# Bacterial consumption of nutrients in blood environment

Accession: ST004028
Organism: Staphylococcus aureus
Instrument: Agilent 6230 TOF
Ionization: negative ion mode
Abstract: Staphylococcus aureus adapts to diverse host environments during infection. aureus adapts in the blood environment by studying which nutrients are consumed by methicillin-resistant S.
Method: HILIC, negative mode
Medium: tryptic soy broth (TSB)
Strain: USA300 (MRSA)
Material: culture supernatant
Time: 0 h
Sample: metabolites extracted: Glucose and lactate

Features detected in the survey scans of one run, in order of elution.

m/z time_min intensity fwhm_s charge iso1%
653.366 5.06 1.2e4 6 - -
541.249 5.06 1.2e4 9 - -
571.274 5.06 8.5e3 5 - -
617.381 5.08 5.4e4 20 - -
538.272 5.08 5.1e4 12 - -
331.198 5.08 4.7e4 12 - -
497.223 5.08 4.4e4 9 - -
280.108 5.08 4.2e4 11 - -
495.213 5.08 3.3e4 7 - -
194.048 5.08 2.1e4 6 - -
246.024 5.08 1.9e4 9 - -
631.371 5.08 1.8e4 11 - -
705.225 5.08 1.6e4 5 - -
480.228 5.08 1.6e4 12 - -
496.307 5.08 1.5e4 10 - -
689.380 5.08 1.4e4 15 - -
624.308 5.08 1.4e4 7 - -
482.218 5.08 8.9e3 6 - -
887.468 5.09 5.6e4 8 1 56
392.113 5.09 4.3e4 4 - -
439.202 5.09 3.7e4 12 - -
510.261 5.09 3.1e4 9 - -
423.200 5.09 3.1e4 13 - -
550.289 5.09 3.1e4 7 - -
249.092 5.09 2.9e4 10 - -
464.236 5.09 2.8e4 25 - -
790.296 5.09 2.6e4 6 - -
170.022 5.09 2.4e4 4 - -
623.339 5.09 2.4e4 7 - -
522.269 5.09 2.1e4 7 - -
719.375 5.09 2.1e4 5 - -
592.305 5.09 2.0e4 5 1 57
88.040 5.09 1.8e4 10 - -
651.342 5.09 1.7e4 9 - -
303.139 5.09 1.5e4 4 - -
609.317 5.09 1.5e4 6 - -
707.354 5.09 1.3e4 6 - -
637.329 5.09 1.2e4 8 - -
620.312 5.09 1.1e4 6 - -
565.279 5.09 1.1e4 7 - -
438.209 5.09 1.0e4 10 - -
581.301 5.09 1.0e4 9 - -
102.055 5.09 8.9e3 6 - -
391.206 5.11 5.7e4 16 - -
562.317 5.11 5.7e4 7 - -
643.336 5.11 4.6e4 9 - -
523.220 5.11 4.5e4 7 - -
757.400 5.11 4.2e4 5 1 36
629.354 5.11 3.5e4 4 - -
578.300 5.11 3.4e4 20 - -
677.357 5.11 2.6e4 6 - -
564.289 5.11 2.6e4 6 - -
469.228 5.11 2.3e4 20 - -
647.364 5.11 2.0e4 6 - -
676.371 5.11 1.8e4 5 - -
691.360 5.11 1.7e4 5 - -
746.411 5.11 1.5e4 6 - -
790.423 5.11 1.4e4 4 - -
679.351 5.11 1.1e4 5 - -
776.414 5.11 9.8e3 4 - -
690.374 5.11 9.4e3 6 - -
342.164 5.13 4.6e4 5 - -
448.228 5.13 3.2e4 7 - -
682.376 5.13 2.6e4 5 1 53
536.277 5.13 2.4e4 14 - -
649.353 5.13 1.8e4 9 - -
705.356 5.13 1.6e4 9 - -
704.382 5.13 9.2e3 4 - -
544.327 5.14 5.2e4 4 - -
601.351 5.14 4.3e4 6 - -
506.275 5.14 4.1e4 4 - -
670.411 5.14 3.7e4 5 - -
714.434 5.14 3.0e4 6 - -
843.480 5.14 1.4e4 5 - -
702.399 5.14 1.3e4 4 - -
708.389 5.14 1.2e4 4 - -
774.429 5.14 1.0e4 4 - -
431.232 5.16 5.1e4 3 - -
767.463 5.16 1.6e4 5 - -
372.139 5.16 1.5e4 5 - -
248.039 5.18 4.1e4 6 - -
397.243 5.18 4.0e4 5 - -
235.075 5.18 3.2e4 5 - -
387.220 5.18 3.0e4 4 - -
373.204 5.18 2.6e4 8 - -
482.295 5.18 2.2e4 5 - -
357.209 5.18 1.6e4 10 - -
241.079 5.19 5.4e4 5 - -
304.149 5.19 5.2e4 7 1 17
284.160 5.19 5.2e4 5 - -
529.286 5.19 4.8e4 4 - -
189.087 5.19 4.0e4 4 - -
551.316 5.19 3.9e4 4 - -
260.125 5.19 3.5e4 5 - -
271.090 5.19 3.4e4 4 - -
274.140 5.19 3.2e4 3 - -
159.076 5.19 2.7e4 3 - -
281.111 5.19 1.7e4 3 - -
145.061 5.19 1.7e4 4 - -
214.032 5.21 5.1e4 4 - -
236.014 5.21 4.2e4 4 - -
304.001 5.21 4.2e4 4 - -
295.138 5.21 3.4e4 4 - -
371.988 5.21 3.2e4 4 - -
439.976 5.21 3.0e4 4 - -
643.939 5.21 2.8e4 3 - -
507.964 5.21 2.6e4 4 - -
711.926 5.21 2.4e4 4 - -
575.951 5.21 2.2e4 4 - -
779.914 5.21 2.1e4 4 - -
847.901 5.21 1.8e4 4 - -
339.078 5.21 1.3e4 6 - -
257.075 5.21 1.3e4 6 - -
772.347 5.21 1.2e4 7 1 52
200.017 5.21 1.1e4 5 - -
213.047 5.21 1.0e4 3 - -
840.333 5.21 9.7e3 11 - -
289.986 5.21 9.3e3 4 - -
420.136 5.21 8.3e3 10 - -
629.922 5.21 7.4e3 4 - -
425.961 5.21 7.2e3 4 - -
747.297 5.21 6.5e3 4 - -
915.886 5.23 1.1e4 4 - -
996.821 5.26 4.6e4 39 1 21
1064.808 5.26 4.1e4 38 1 25
1132.796 5.26 3.6e4 37 1 26
758.865 5.26 3.3e4 39 - -
690.878 5.26 3.3e4 40 1 16
622.890 5.26 2.9e4 39 1 15
894.840 5.26 2.9e4 37 1 18
962.828 5.26 2.5e4 6 - -
1030.816 5.26 2.3e4 6 - -
1098.802 5.26 1.8e4 5 - -
759.368 5.26 1.0e4 39 - -
963.330 5.26 1.0e4 35 - -
725.374 5.26 9.8e3 38 - -
929.336 5.26 9.5e3 38 2 111
895.342 5.26 9.3e3 38 2 54
861.349 5.26 8.6e3 39 2 165
296.085 5.28 1.2e4 4 - -
318.067 5.28 1.0e4 4 - -
295.051 5.28 1.0e4 5 - -
691.380 5.28 9.1e3 41 2 56
386.054 5.28 9.1e3 4 - -
657.386 5.28 8.8e3 36 - -
554.904 5.28 7.3e3 42 - -
363.040 5.28 6.7e3 4 - -
998.362 5.29 1.3e4 7 - -
525.230 5.29 1.3e4 5 - -
1032.357 5.29 1.3e4 7 - -
1066.349 5.29 1.1e4 7 2 72
1134.336 5.29 1.1e4 7 2 82
1168.330 5.29 1.1e4 7 1 30
593.218 5.29 6.9e3 6 - -
320.032 5.31 5.7e4 6 - -
388.020 5.31 5.5e4 6 - -
456.008 5.31 5.1e4 5 1 13
116.071 5.31 4.5e4 5 1 10
591.983 5.31 4.0e4 4 1 18
659.970 5.31 3.8e4 4 1 19
523.995 5.31 3.7e4 4 - -
727.957 5.31 3.5e4 4 1 16
795.944 5.31 2.9e4 5 1 21
162.075 5.31 2.7e4 4 - -
863.932 5.31 2.5e4 5 1 19
931.919 5.31 2.0e4 6 1 24
255.131 5.31 1.8e4 4 - -
999.905 5.31 1.7e4 6 - -
306.918 5.31 1.7e4 7 - -
794.400 5.31 1.7e4 6 - -
726.415 5.31 1.6e4 5 - -
516.079 5.31 1.6e4 6 - -
1067.892 5.31 1.6e4 5 - -
1135.880 5.31 1.6e4 6 1 25
930.374 5.31 1.5e4 7 - -
964.369 5.31 1.5e4 7 1 24
760.408 5.31 1.5e4 6 - -
828.395 5.31 1.5e4 6 - -
896.382 5.31 1.5e4 7 1 25
692.421 5.31 1.4e4 6 - -
862.389 5.31 1.3e4 7 - -
391.106 5.31 1.2e4 4 - -
658.426 5.31 1.1e4 6 - -
584.067 5.31 1.1e4 6 - -
323.117 5.31 1.1e4 4 - -
459.093 5.31 1.1e4 4 - -
1100.344 5.31 1.0e4 8 1 29
527.081 5.31 9.4e3 4 - -
1101.888 5.31 7.6e3 4 - -
1169.875 5.31 7.5e3 5 - -
488.123 5.31 6.8e3 9 - -
613.208 5.31 6.7e3 7 - -
794.890 5.31 6.7e3 4 - -
829.938 5.31 6.5e3 4 - -
862.881 5.31 6.4e3 5 - -
556.110 5.31 6.4e3 5 - -
312.117 5.33 3.9e4 8 1 17
244.129 5.33 3.9e4 8 1 15
380.104 5.33 3.3e4 7 1 18
448.091 5.33 2.4e4 7 - -
633.323 5.33 1.6e4 7 - -
238.931 5.33 1.5e4 7 - -
374.906 5.33 1.2e4 8 - -
360.125 5.33 1.1e4 12 - -
701.311 5.33 1.1e4 8 1 41
652.053 5.33 7.2e3 6 - -
496.100 5.33 6.7e3 8 - -
998.863 5.33 6.6e3 5 - -
602.241 5.34 9.3e3 10 - -
428.114 5.34 9.2e3 7 - -
670.228 5.34 9.0e3 7 1 34
534.253 5.34 8.4e3 10 1 33
376.111 5.34 6.8e3 19 - -
292.052 5.34 6.8e3 5 - -
305.079 5.34 6.5e3 29 - -
623.393 5.36 7.1e3 40 - -
826.852 5.37 2.7e4 38 1 20
1166.790 5.37 1.8e4 28 - -
827.355 5.37 9.4e3 39 2 57
793.361 5.37 9.1e3 37 - -
1099.304 5.37 7.9e3 32 - -
1031.318 5.39 8.9e3 31 - -
1065.309 5.41 8.6e3 30 - -
1133.297 5.41 8.4e3 31 - -
997.323 5.42 8.1e3 37 - -
685.141 5.47 1.1e4 12 1 26
753.129 5.47 6.7e3 12 1 32
617.153 5.51 2.1e4 12 1 28
1093.792 5.52 7.6e3 32 - -
1195.775 5.52 6.6e3 31 - -
991.810 5.56 7.4e3 36 - -
855.835 5.57 9.3e3 35 - -
821.840 5.57 8.2e3 34 - -
1167.292 5.57 7.7e3 33 - -
1059.798 5.57 7.7e3 32 - -
170.043 5.61 7.5e3 12 - -
204.969 5.61 6.5e3 28 - -
957.815 5.62 8.6e3 34 - -
918.806 5.62 6.6e3 39 - -
719.859 5.64 8.2e3 34 - -
923.823 5.64 8.1e3 34 - -
1021.652 5.64 7.3e3 12 - -
782.831 5.66 1.1e4 44 - -
753.853 5.66 8.9e3 34 1 48
889.827 5.66 8.6e3 34 - -
510.880 5.67 1.1e4 71 - -
787.848 5.67 8.6e3 35 1 53
1025.802 5.67 8.4e3 36 - -
1161.781 5.67 6.9e3 32 1 80
1127.787 5.69 7.9e3 32 1 53
716.841 5.71 6.4e3 44 - -
218.934 5.72 1.8e4 21 - -
714.843 5.72 1.5e4 53 - -
685.864 5.72 9.1e3 38 1 36
850.818 5.72 9.0e3 44 1 32
651.872 5.72 8.1e3 35 - -
986.794 5.72 6.5e3 39 - -
216.933 5.74 2.4e4 24 - -
394.119 5.76 9.8e3 27 - -
258.144 5.77 1.9e4 25 - -
326.132 5.77 1.5e4 26 1 23
646.855 5.77 1.3e4 64 - -
617.876 5.79 6.6e3 38 - -
116.927 5.82 9.9e3 35 - -
1021.644 5.84 7.5e3 11 - -
461.151 5.86 7.9e3 15 - -
756.946 5.86 6.6e3 14 - -
213.048 5.87 4.0e4 13 - -
133.922 5.87 1.1e4 35 - -
417.011 5.87 7.8e3 14 - -
688.960 5.87 7.0e3 16 - -
620.973 5.87 6.8e3 13 - -
552.985 5.87 6.7e3 16 - -
281.035 5.89 2.5e4 13 - -
145.060 5.91 4.5e4 13 1 7
349.026 5.91 1.3e4 13 - -
578.868 5.92 1.5e4 68 - -
219.097 5.94 3.1e4 12 - -
795.396 5.94 7.6e3 18 - -
355.073 5.94 6.6e3 11 - -
761.400 5.94 6.4e3 12 - -
257.074 5.96 3.1e4 12 1 15
325.063 5.96 1.7e4 11 - -
175.071 5.96 8.7e3 22 - -
270.144 5.96 7.8e3 18 - -
286.101 5.96 7.1e3 15 - -
393.049 5.96 6.8e3 13 - -
287.086 5.97 1.1e4 14 - -
829.388 5.97 7.9e3 12 - -
727.406 5.97 7.3e3 22 2 46
442.893 5.99 1.2e4 93 - -
693.409 5.99 7.3e3 24 - -
435.187 6.01 1.9e4 18 1 31
580.259 6.01 7.0e3 17 - -
659.417 6.01 6.7e3 23 - -
292.002 6.02 1.3e4 23 - -
330.127 6.02 8.5e3 12 - -
571.159 6.02 7.7e3 22 - -
156.026 6.04 5.3e4 22 - -
295.140 6.04 3.1e4 27 - -
503.170 6.04 2.0e4 21 1 28
933.902 6.04 1.2e4 21 - -
345.120 6.04 8.0e3 41 - -
313.103 6.04 7.2e3 14 - -
1069.881 6.04 6.8e3 22 - -
797.924 6.06 2.6e4 22 1 19
1001.891 6.06 9.9e3 22 - -
265.129 6.06 8.4e3 37 - -
296.139 6.06 6.5e3 20 - -
661.949 6.07 4.1e4 21 1 17
593.961 6.07 4.0e4 20 - -
865.912 6.07 1.8e4 23 - -
551.318 6.07 1.1e4 23 1 36
729.937 6.09 3.8e4 21 1 17
368.192 6.09 2.5e4 18 1 28
199.069 6.09 1.3e4 18 - -
1006.953 6.09 6.8e3 18 - -
224.014 6.11 4.0e4 23 - -
525.974 6.11 3.9e4 20 1 16
938.965 6.11 1.0e4 16 - -
1138.438 6.11 9.0e3 14 1 65
583.932 6.12 9.5e3 20 - -
855.884 6.12 6.8e3 17 - -
457.987 6.14 4.9e4 19 1 13
327.077 6.14 2.6e4 15 - -
88.040 6.14 2.1e4 22 - -
395.065 6.14 1.9e4 14 - -
735.002 6.14 1.6e4 15 - -
802.990 6.14 1.5e4 16 - -
667.015 6.14 1.5e4 15 - -
870.977 6.14 1.2e4 16 - -
120.049 6.14 1.1e4 9 - -
719.906 6.14 9.0e3 18 - -
365.054 6.14 7.5e3 12 - -
311.984 6.14 7.4e3 18 - -
176.008 6.16 1.6e4 18 - -
463.052 6.16 1.5e4 15 - -
531.040 6.16 1.5e4 14 - -
203.028 6.16 1.4e4 17 - -
594.965 6.16 7.3e3 19 - -
243.998 6.16 6.5e3 18 - -
328.111 6.17 3.3e4 22 1 19
599.027 6.17 1.3e4 15 - -
401.164 6.17 1.0e4 14 - -
464.085 6.17 9.8e3 20 - -
187.964 6.17 9.2e3 24 - -
120.043 6.17 9.0e3 8 - -
297.067 6.17 7.9e3 19 - -
447.958 6.17 7.2e3 20 - -
384.186 6.17 6.9e3 21 - -
298.112 6.19 4.2e4 16 1 17
72.009 6.19 3.3e4 19 - -
396.098 6.19 2.3e4 21 - -
220.072 6.19 1.2e4 22 - -
654.577 6.19 1.1e4 18 1 47
261.120 6.19 1.1e4 12 - -
323.017 6.19 9.5e3 19 - -
651.919 6.19 9.5e3 17 - -
214.039 6.19 9.3e3 16 - -
787.894 6.19 9.3e3 19 - -
515.945 6.19 8.2e3 17 - -
582.528 6.19 7.3e3 96 - -
379.971 6.19 7.3e3 18 - -
392.213 6.21 1.8e4 15 1 26
74.024 6.21 1.3e4 18 - -
625.335 6.21 8.2e3 24 1 50
1037.996 6.22 7.1e3 75 - -
102.956 6.24 3.3e4 84 - -
581.525 6.24 1.7e4 92 - -
179.055 6.24 1.4e4 75 - -
134.045 6.24 1.1e4 23 - -
699.476 6.24 7.4e3 192 1 63
251.101 6.26 7.5e3 24 - -
312.111 6.26 6.3e3 8 - -
57.976 6.27 1.2e4 94 - -
226.067 6.27 1.0e4 70 - -
652.998 6.27 7.6e3 11 - -
1021.644 6.27 7.2e3 14 - -
380.097 6.27 7.2e3 6 - -
720.982 6.27 6.6e3 12 - -
218.945 6.27 6.4e3 6 - -
245.074 6.29 4.8e4 12 1 10
312.106 6.29 9.0e3 20 - -
313.086 6.29 7.5e3 8 - -
788.971 6.29 6.9e3 9 - -
572.195 6.32 1.8e4 10 1 39
640.183 6.32 1.1e4 11 1 30
550.213 6.32 9.4e3 12 1 38
258.144 6.32 8.3e3 9 - -
230.112 6.34 1.2e4 11 - -
145.060 6.36 1.7e4 9 - -
647.933 6.37 3.3e4 22 1 18
579.946 6.37 3.3e4 22 1 15
715.921 6.37 2.7e4 21 - -
213.046 6.37 1.1e4 6 - -
443.971 6.39 3.9e4 20 - -
511.958 6.39 3.3e4 21 - -
783.908 6.39 2.0e4 21 - -
84.009 6.39 1.5e4 56 - -
851.896 6.39 1.3e4 20 1 23
